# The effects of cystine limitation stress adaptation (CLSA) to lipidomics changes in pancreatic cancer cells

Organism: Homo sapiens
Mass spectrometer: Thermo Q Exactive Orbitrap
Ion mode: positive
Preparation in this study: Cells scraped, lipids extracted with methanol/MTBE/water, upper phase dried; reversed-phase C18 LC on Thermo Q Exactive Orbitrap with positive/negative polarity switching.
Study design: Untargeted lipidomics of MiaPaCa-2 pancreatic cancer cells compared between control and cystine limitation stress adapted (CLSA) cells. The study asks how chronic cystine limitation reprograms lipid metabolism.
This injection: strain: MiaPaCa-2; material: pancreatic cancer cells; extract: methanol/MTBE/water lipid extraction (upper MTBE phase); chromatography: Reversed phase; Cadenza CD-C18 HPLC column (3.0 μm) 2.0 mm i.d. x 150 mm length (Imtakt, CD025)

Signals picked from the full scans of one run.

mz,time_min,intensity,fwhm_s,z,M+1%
906.898,31.01,6.9e5,17,-,-
146.154,31.01,6.6e5,118,-,-
272.258,31.01,4.7e5,41,-,-
866.869,31.05,3.3e6,10,1,72
492.405,31.05,2.0e6,149,-,-
156.175,31.05,1.7e6,130,-,-
852.853,31.05,1.5e6,10,1,71
173.209,31.05,1.4e6,170,-,-
168.175,31.05,1.2e6,147,-,-
185.201,31.05,1.1e6,151,1,23
338.342,31.05,6.2e5,47,-,-
186.213,31.05,5.9e5,27,-,-
244.227,31.05,4.5e5,54,-,-
434.312,31.05,4.3e5,17,-,-
210.222,31.05,4.3e5,19,-,-
388.342,31.05,4.0e5,20,-,-
227.212,31.09,7.9e5,147,-,-
168.158,31.09,3.8e5,51,-,-
177.055,31.09,3.3e5,134,-,-
1129.082,31.14,7.0e5,7,-,-
289.249,31.14,3.7e5,49,-,-
186.140,31.14,3.7e5,93,-,-
181.170,31.21,1.6e6,215,-,-
154.159,31.21,9.7e5,158,-,-
239.225,31.21,5.6e5,61,-,-
979.981,31.21,4.8e5,10,-,-
978.977,31.21,4.4e5,12,-,-
836.822,31.25,2.8e6,10,1,68
920.911,31.25,8.9e5,10,-,-
158.154,31.25,5.9e5,91,-,-
266.244,31.25,4.5e5,23,-,-
225.209,31.25,3.5e5,39,-,-
182.154,31.29,4.8e5,61,-,-
1187.159,31.29,4.3e5,9,-,-
240.232,31.34,1.3e6,158,-,-
185.173,31.34,8.5e5,143,-,-
144.138,31.34,4.9e5,64,-,-
200.201,31.34,4.4e5,55,-,-
258.243,31.37,4.3e5,59,-,-
195.157,31.37,3.2e5,22,-,-
214.236,31.40,5.8e5,64,-,-
140.143,31.44,3.2e5,34,-,-
810.806,31.47,1.6e6,10,1,64
894.899,31.47,7.8e5,8,-,-
227.220,31.51,3.9e5,40,-,-
228.232,31.51,3.4e5,24,-,-
221.222,31.54,5.3e5,49,-,-
210.205,31.54,4.1e5,76,-,-
187.218,31.54,3.8e5,168,-,-
170.165,31.54,3.5e5,23,-,-
876.801,31.61,2.8e6,9,1,68
932.863,31.61,1.9e6,9,1,65
935.882,31.61,1.5e6,12,1,45
906.847,31.61,1.5e6,12,1,66
946.879,31.61,1.5e6,12,1,60
962.907,31.61,1.3e6,12,1,60
904.832,31.61,1.2e6,9,1,57
920.861,31.61,1.2e6,12,1,70
988.923,31.61,1.1e6,9,-,-
986.910,31.61,1.1e6,12,1,60
902.815,31.61,1.0e6,9,-,-
918.847,31.61,1.0e6,12,1,81
958.880,31.61,9.7e5,12,1,81
892.831,31.61,9.6e5,14,-,-
874.784,31.61,8.7e5,11,1,51
944.863,31.61,7.9e5,9,1,72
822.754,31.61,7.7e5,9,-,-
849.772,31.61,7.6e5,9,-,-
879.819,31.61,7.5e5,11,-,-
852.796,31.61,6.6e5,9,-,-
668.634,31.61,6.0e5,14,-,-
930.847,31.61,5.8e5,11,-,-
760.584,31.61,5.7e5,12,-,-
716.633,31.61,5.1e5,14,-,-
890.815,31.61,4.7e5,14,1,77
824.768,31.61,4.5e5,11,-,-
213.196,31.61,4.4e5,92,-,-
894.843,31.61,3.6e5,12,-,-
170.190,31.66,9.3e5,167,-,-
223.096,31.66,4.3e5,126,-,-
173.081,31.66,3.2e5,73,-,-
166.159,31.69,5.8e5,28,-,-
216.923,31.74,4.5e5,35,-,-
377.228,31.74,3.4e5,33,-,-
186.229,31.78,4.7e5,21,-,-
331.186,31.78,3.6e5,25,-,-
433.254,31.78,3.6e5,14,-,-
235.238,31.81,1.1e6,109,-,-
243.942,31.81,6.5e5,106,-,-
258.206,31.81,3.4e5,21,-,-
594.385,31.84,3.7e5,13,-,-
434.311,31.89,4.6e5,40,-,-
610.379,31.89,3.6e5,48,-,-
538.358,31.89,3.5e5,32,-,-
560.379,31.92,3.9e5,9,-,-
494.332,31.92,3.8e5,37,-,-
249.254,31.95,7.0e5,75,-,-
186.213,32.00,4.8e5,37,-,-
520.312,32.00,4.7e5,7,-,-
534.364,32.05,4.9e5,28,-,-
379.916,32.05,4.3e5,20,-,-
592.369,32.05,3.3e5,18,-,-
540.890,32.09,4.7e5,25,-,-
566.353,32.09,3.6e5,46,-,-
566.889,32.17,5.6e5,28,-,-
209.154,32.17,3.6e5,48,-,-
157.170,32.17,3.5e5,17,-,-
634.875,32.17,3.3e5,20,-,-
294.939,32.19,1.9e6,50,-,-
447.904,32.19,4.3e5,28,-,-
226.951,32.23,5.4e6,52,-,-
362.926,32.23,2.1e6,43,-,-
430.914,32.23,1.6e6,43,-,-
158.964,32.28,1.8e6,52,-,-
498.901,32.28,6.8e5,39,-,-
310.913,32.28,4.2e5,31,-,-
472.902,32.28,3.8e5,48,-,-
242.925,32.35,6.6e5,46,-,-
378.900,32.35,4.6e5,31,-,-
608.877,32.50,3.8e5,46,-,-
283.115,32.54,3.5e5,34,-,-
355.115,32.61,6.9e5,48,-,-
331.231,32.77,3.5e5,14,-,-
